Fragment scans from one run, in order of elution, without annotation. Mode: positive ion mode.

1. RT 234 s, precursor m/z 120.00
[
- 105.071 = 15
- 105.046 = 34
- 100.079 = 100
- 95.090 = 15
- 95.053 = 45
- 93.074 = 17
- 91.059 = 71
- 81.077 = 47
- 79.059 = 79
- 69.070 = 28
- 69.034 = 25
- 67.054 = 51
- 65.039 = 53
- 59.049 = 15
- 58.029 = 69
- 57.034 = 15
- 55.055 = 86
- 55.018 = 21
- 53.039 = 37
- 53.003 = 17
- 51.023 = 20
- 50.015 = 25
]

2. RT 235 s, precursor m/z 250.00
[
- 225.043 = 53
- 174.961 = 39
- 128.062 = 44
- 119.086 = 42
- 115.054 = 76
- 109.101 = 46
- 107.087 = 40
- 105.071 = 54
- 97.104 = 37
- 95.090 = 64
- 95.053 = 47
- 91.059 = 100
- 83.093 = 65
- 81.077 = 58
- 79.059 = 53
- 75.025 = 57
- 71.086 = 50
- 69.070 = 83
- 67.054 = 47
- 65.039 = 62
- 57.070 = 100
- 55.055 = 82
]

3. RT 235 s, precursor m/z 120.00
[
- 105.071 = 15
- 105.046 = 31
- 100.079 = 100
- 95.090 = 14
- 95.053 = 42
- 93.074 = 15
- 91.059 = 67
- 81.077 = 47
- 79.059 = 75
- 69.070 = 30
- 69.034 = 30
- 67.054 = 51
- 65.039 = 55
- 59.049 = 16
- 58.029 = 75
- 57.034 = 16
- 55.055 = 94
- 55.018 = 23
- 53.039 = 39
- 53.003 = 21
- 51.023 = 23
- 50.015 = 32
]

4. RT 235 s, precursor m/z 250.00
[
- 225.043 = 48
- 174.962 = 37
- 128.062 = 45
- 119.085 = 39
- 115.054 = 71
- 109.101 = 39
- 105.071 = 55
- 105.046 = 36
- 95.090 = 62
- 95.053 = 49
- 91.059 = 100
- 83.093 = 58
- 81.077 = 54
- 79.059 = 47
- 75.025 = 60
- 71.086 = 44
- 69.070 = 75
- 67.054 = 46
- 65.039 = 60
- 57.070 = 97
- 55.055 = 75
- 53.039 = 37
]

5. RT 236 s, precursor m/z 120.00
[
- 105.071 = 16
- 105.046 = 32
- 100.079 = 100
- 95.090 = 16
- 95.053 = 39
- 93.074 = 16
- 91.059 = 70
- 81.077 = 42
- 79.059 = 75
- 69.070 = 30
- 69.034 = 25
- 67.054 = 52
- 65.039 = 52
- 59.049 = 15
- 58.029 = 68
- 57.034 = 15
- 55.055 = 91
- 55.018 = 20
- 53.039 = 40
- 53.003 = 18
- 51.023 = 28
- 50.015 = 32
]

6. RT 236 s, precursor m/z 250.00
[
- 225.043 = 42
- 174.962 = 32
- 128.062 = 45
- 119.086 = 35
- 115.054 = 60
- 109.101 = 35
- 105.071 = 43
- 105.046 = 34
- 95.090 = 55
- 95.053 = 42
- 91.059 = 94
- 83.093 = 54
- 81.077 = 46
- 79.059 = 46
- 75.025 = 48
- 71.086 = 40
- 69.070 = 70
- 67.054 = 41
- 65.039 = 52
- 57.070 = 100
- 55.055 = 72
- 53.039 = 31
]

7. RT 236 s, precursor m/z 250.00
[
- 181.029 = 12
- 167.983 = 17
- 159.976 = 8
- 149.972 = 92
- 134.996 = 9
- 131.961 = 23
- 128.953 = 29
- 116.986 = 11
- 104.994 = 100
- 98.979 = 10
- 95.053 = 7
- 93.074 = 8
- 91.059 = 12
- 71.940 = 38
- 69.961 = 13
- 67.924 = 10
- 65.926 = 14
- 62.982 = 13
- 62.929 = 10
- 59.061 = 13
- 56.965 = 9
- 54.938 = 26
]

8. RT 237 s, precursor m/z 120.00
[
- 118.086 = 49
- 100.079 = 51
- 99.958 = 13
- 97.961 = 24
- 91.059 = 22
- 81.077 = 18
- 79.952 = 18
- 79.059 = 22
- 71.940 = 18
- 69.961 = 18
- 67.924 = 36
- 67.054 = 20
- 65.926 = 52
- 63.929 = 88
- 62.929 = 17
- 60.045 = 100
- 59.073 = 57
- 58.065 = 69
- 58.029 = 30
- 56.965 = 13
- 55.055 = 20
- 54.938 = 27
]

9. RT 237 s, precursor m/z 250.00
[
- 181.029 = 19
- 180.045 = 13
- 149.972 = 27
- 144.927 = 16
- 128.953 = 70
- 128.062 = 12
- 115.054 = 20
- 104.994 = 100
- 97.011 = 12
- 95.090 = 14
- 95.053 = 17
- 93.074 = 19
- 91.059 = 31
- 81.077 = 15
- 79.059 = 17
- 71.940 = 14
- 65.926 = 17
- 65.039 = 18
- 62.982 = 21
- 62.929 = 17
- 59.061 = 15
- 53.039 = 14
]

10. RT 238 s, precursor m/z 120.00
[
- 118.086 = 34
- 100.079 = 69
- 97.961 = 12
- 96.049 = 10
- 95.053 = 12
- 91.059 = 22
- 81.077 = 18
- 79.952 = 10
- 79.059 = 21
- 69.034 = 16
- 67.924 = 20
- 67.054 = 20
- 65.926 = 30
- 65.039 = 11
- 63.929 = 56
- 62.929 = 14
- 60.045 = 100
- 59.073 = 45
- 58.065 = 67
- 58.029 = 40
- 55.055 = 27
- 53.039 = 13
]

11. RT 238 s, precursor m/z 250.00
[
- 181.029 = 22
- 180.045 = 17
- 149.972 = 19
- 144.927 = 21
- 128.953 = 87
- 115.054 = 25
- 104.994 = 100
- 95.090 = 21
- 95.053 = 25
- 93.074 = 26
- 91.059 = 43
- 81.077 = 21
- 79.059 = 24
- 67.054 = 17
- 65.926 = 18
- 65.039 = 25
- 62.982 = 23
- 62.929 = 20
- 59.061 = 23
- 59.049 = 17
- 55.055 = 18
- 53.039 = 18
]

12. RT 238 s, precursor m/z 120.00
[
- 118.086 = 29
- 100.079 = 57
- 96.049 = 8
- 95.053 = 9
- 91.059 = 16
- 81.077 = 14
- 79.059 = 18
- 75.997 = 10
- 69.034 = 12
- 67.924 = 12
- 67.054 = 19
- 65.926 = 19
- 65.039 = 11
- 63.929 = 32
- 60.045 = 100
- 59.073 = 39
- 58.065 = 49
- 58.029 = 32
- 55.055 = 21
- 55.018 = 8
- 53.039 = 11
- 50.015 = 8
]

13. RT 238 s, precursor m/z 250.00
[
- 181.029 = 24
- 180.045 = 23
- 144.928 = 25
- 128.954 = 92
- 128.062 = 19
- 115.054 = 30
- 105.046 = 18
- 104.994 = 100
- 95.090 = 26
- 95.053 = 29
- 93.074 = 28
- 91.059 = 50
- 81.077 = 23
- 79.059 = 30
- 67.054 = 19
- 65.926 = 22
- 65.039 = 27
- 62.982 = 24
- 62.929 = 23
- 59.061 = 26
- 55.055 = 18
- 53.039 = 22
]

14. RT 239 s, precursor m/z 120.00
[
- 118.086 = 30
- 100.079 = 65
- 96.049 = 8
- 95.053 = 10
- 91.059 = 14
- 81.077 = 14
- 79.059 = 16
- 75.997 = 13
- 69.034 = 12
- 67.924 = 8
- 67.054 = 18
- 65.926 = 14
- 65.039 = 10
- 63.929 = 24
- 62.929 = 10
- 60.045 = 100
- 59.073 = 37
- 58.065 = 52
- 58.029 = 33
- 55.055 = 24
- 55.018 = 9
- 53.039 = 10
]

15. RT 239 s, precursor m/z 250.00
[
- 181.029 = 27
- 180.045 = 26
- 144.927 = 27
- 128.953 = 100
- 128.062 = 19
- 115.054 = 29
- 104.994 = 99
- 97.011 = 19
- 95.090 = 28
- 95.053 = 29
- 93.074 = 30
- 91.059 = 52
- 81.077 = 28
- 79.059 = 31
- 67.054 = 21
- 65.926 = 20
- 65.039 = 29
- 62.982 = 23
- 62.929 = 20
- 59.061 = 30
- 55.055 = 19
- 53.039 = 19
]

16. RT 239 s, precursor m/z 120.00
[
- 118.086 = 32
- 100.079 = 66
- 96.049 = 8
- 95.053 = 10
- 91.059 = 14
- 81.077 = 12
- 80.054 = 7
- 79.059 = 16
- 75.997 = 12
- 69.034 = 12
- 67.924 = 9
- 67.054 = 17
- 65.926 = 12
- 65.039 = 9
- 63.929 = 21
- 62.929 = 11
- 60.045 = 100
- 59.073 = 42
- 58.065 = 50
- 58.029 = 31
- 55.055 = 23
- 53.039 = 9
]

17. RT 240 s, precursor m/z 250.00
[
- 181.029 = 28
- 180.045 = 29
- 144.928 = 29
- 128.953 = 100
- 115.054 = 37
- 107.087 = 24
- 104.994 = 97
- 97.011 = 24
- 95.090 = 35
- 95.053 = 37
- 93.074 = 35
- 91.059 = 62
- 81.077 = 33
- 79.059 = 35
- 67.054 = 26
- 65.926 = 25
- 65.039 = 37
- 62.982 = 26
- 62.929 = 26
- 59.061 = 41
- 55.055 = 27
- 53.039 = 27
]

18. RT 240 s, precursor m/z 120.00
[
- 118.086 = 30
- 100.079 = 61
- 96.049 = 7
- 95.053 = 9
- 91.059 = 13
- 81.077 = 12
- 80.054 = 7
- 79.059 = 15
- 75.997 = 12
- 69.034 = 13
- 67.924 = 7
- 67.054 = 17
- 65.926 = 11
- 65.039 = 9
- 63.929 = 18
- 60.045 = 100
- 59.073 = 38
- 58.065 = 50
- 58.029 = 33
- 55.055 = 22
- 55.018 = 7
- 53.039 = 9
]

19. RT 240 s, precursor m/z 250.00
[
- 181.029 = 34
- 180.045 = 38
- 144.927 = 33
- 128.953 = 100
- 128.062 = 25
- 115.054 = 40
- 109.101 = 25
- 104.994 = 99
- 97.011 = 29
- 95.090 = 37
- 95.053 = 42
- 93.074 = 38
- 91.059 = 68
- 81.077 = 35
- 79.059 = 39
- 67.054 = 30
- 65.926 = 32
- 65.039 = 42
- 62.929 = 28
- 59.061 = 41
- 55.055 = 28
- 53.039 = 29
]

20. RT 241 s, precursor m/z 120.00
[
- 118.086 = 31
- 100.079 = 65
- 96.049 = 8
- 95.053 = 8
- 91.059 = 14
- 81.077 = 10
- 80.054 = 7
- 79.059 = 15
- 75.997 = 10
- 69.034 = 12
- 67.054 = 14
- 65.926 = 9
- 65.039 = 9
- 63.929 = 16
- 62.929 = 8
- 60.045 = 100
- 59.073 = 40
- 59.061 = 6
- 58.065 = 51
- 58.029 = 30
- 55.055 = 20
- 53.039 = 9
]

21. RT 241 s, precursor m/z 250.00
[
- 181.029 = 37
- 180.045 = 49
- 144.928 = 34
- 128.953 = 100
- 115.054 = 47
- 109.101 = 31
- 104.994 = 88
- 97.011 = 29
- 95.090 = 44
- 95.053 = 45
- 93.074 = 46
- 91.059 = 74
- 81.077 = 42
- 79.059 = 42
- 67.054 = 35
- 65.926 = 33
- 65.039 = 42
- 62.929 = 28
- 59.061 = 58
- 59.049 = 29
- 55.055 = 31
- 53.039 = 33
]

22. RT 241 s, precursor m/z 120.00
[
- 118.086 = 29
- 100.079 = 56
- 96.049 = 7
- 95.054 = 7
- 91.059 = 12
- 81.077 = 9
- 79.059 = 13
- 75.997 = 10
- 69.070 = 6
- 69.034 = 12
- 67.054 = 13
- 65.926 = 7
- 65.039 = 8
- 63.929 = 13
- 62.929 = 8
- 60.045 = 100
- 59.073 = 37
- 58.065 = 48
- 58.029 = 27
- 55.055 = 16
- 55.018 = 6
- 53.039 = 10
]

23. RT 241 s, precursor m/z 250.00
[
- 181.029 = 51
- 180.045 = 59
- 144.927 = 39
- 128.953 = 100
- 128.062 = 38
- 115.054 = 50
- 104.994 = 93
- 97.011 = 38
- 95.090 = 52
- 95.053 = 56
- 93.074 = 53
- 91.059 = 94
- 81.077 = 51
- 79.059 = 54
- 69.070 = 36
- 67.054 = 45
- 65.926 = 44
- 65.039 = 57
- 59.061 = 85
- 59.049 = 37
- 55.055 = 41
- 53.039 = 40
]

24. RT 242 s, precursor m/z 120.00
[
- 118.086 = 32
- 100.079 = 55
- 96.049 = 6
- 95.053 = 7
- 91.059 = 12
- 81.077 = 10
- 80.054 = 7
- 79.059 = 13
- 75.997 = 10
- 69.034 = 11
- 67.054 = 13
- 65.926 = 7
- 65.039 = 8
- 63.929 = 14
- 62.929 = 8
- 60.045 = 100
- 59.073 = 42
- 59.061 = 7
- 58.065 = 54
- 58.029 = 24
- 55.055 = 18
- 53.039 = 8
]

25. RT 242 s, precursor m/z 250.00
[
- 181.029 = 50
- 180.045 = 65
- 128.954 = 69
- 115.054 = 55
- 107.087 = 37
- 104.994 = 69
- 97.011 = 43
- 95.090 = 55
- 95.053 = 58
- 93.074 = 63
- 91.059 = 96
- 81.077 = 55
- 79.059 = 55
- 79.002 = 38
- 67.054 = 40
- 65.926 = 46
- 65.039 = 58
- 62.929 = 40
- 59.061 = 100
- 59.049 = 37
- 55.055 = 42
- 53.039 = 40
]

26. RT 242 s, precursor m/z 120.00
[
- 118.086 = 28
- 100.079 = 49
- 96.049 = 7
- 95.053 = 6
- 91.059 = 12
- 81.077 = 9
- 80.054 = 5
- 79.059 = 12
- 75.997 = 9
- 69.034 = 9
- 67.054 = 13
- 65.926 = 6
- 65.039 = 7
- 63.929 = 13
- 62.929 = 6
- 60.045 = 100
- 59.073 = 35
- 59.061 = 6
- 58.065 = 45
- 58.029 = 25
- 55.055 = 17
- 53.039 = 8
]

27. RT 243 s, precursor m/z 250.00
[
- 181.029 = 51
- 180.045 = 66
- 128.954 = 43
- 115.054 = 54
- 109.101 = 35
- 104.994 = 43
- 97.011 = 42
- 95.090 = 57
- 95.053 = 54
- 93.074 = 59
- 91.059 = 90
- 81.077 = 54
- 79.059 = 60
- 79.002 = 35
- 67.054 = 40
- 65.926 = 44
- 65.039 = 60
- 62.929 = 34
- 59.061 = 100
- 59.049 = 35
- 55.055 = 40
- 53.039 = 42
]

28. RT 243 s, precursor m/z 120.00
[
- 118.086 = 26
- 100.079 = 46
- 96.049 = 6
- 95.053 = 6
- 91.059 = 10
- 81.077 = 9
- 80.054 = 6
- 79.059 = 11
- 75.997 = 7
- 69.034 = 9
- 67.054 = 12
- 65.926 = 7
- 65.039 = 7
- 63.929 = 13
- 62.929 = 5
- 60.045 = 100
- 59.073 = 34
- 59.061 = 6
- 58.065 = 45
- 58.029 = 25
- 55.055 = 15
- 53.039 = 7
]

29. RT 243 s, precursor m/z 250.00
[
- 181.029 = 56
- 180.045 = 73
- 115.054 = 52
- 109.101 = 36
- 97.011 = 45
- 95.090 = 58
- 95.053 = 57
- 93.074 = 62
- 91.059 = 100
- 81.077 = 54
- 79.059 = 61
- 79.002 = 38
- 69.070 = 38
- 67.054 = 44
- 65.926 = 51
- 65.039 = 66
- 62.929 = 39
- 59.061 = 100
- 59.049 = 38
- 57.070 = 37
- 55.055 = 44
- 53.039 = 38
]

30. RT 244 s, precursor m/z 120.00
[
- 118.086 = 27
- 100.079 = 42
- 96.049 = 6
- 95.053 = 6
- 91.059 = 9
- 81.077 = 8
- 80.054 = 6
- 79.059 = 10
- 75.997 = 7
- 69.034 = 9
- 67.054 = 11
- 65.926 = 6
- 65.039 = 6
- 63.929 = 9
- 62.929 = 6
- 60.045 = 100
- 59.073 = 36
- 59.061 = 7
- 58.065 = 47
- 58.029 = 23
- 55.055 = 15
- 53.039 = 6
]

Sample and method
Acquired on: Q Exactive HF-X
Run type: blank
Project: MCOH LC-Orbitrap HRMS ESI+ WSOC Dataset
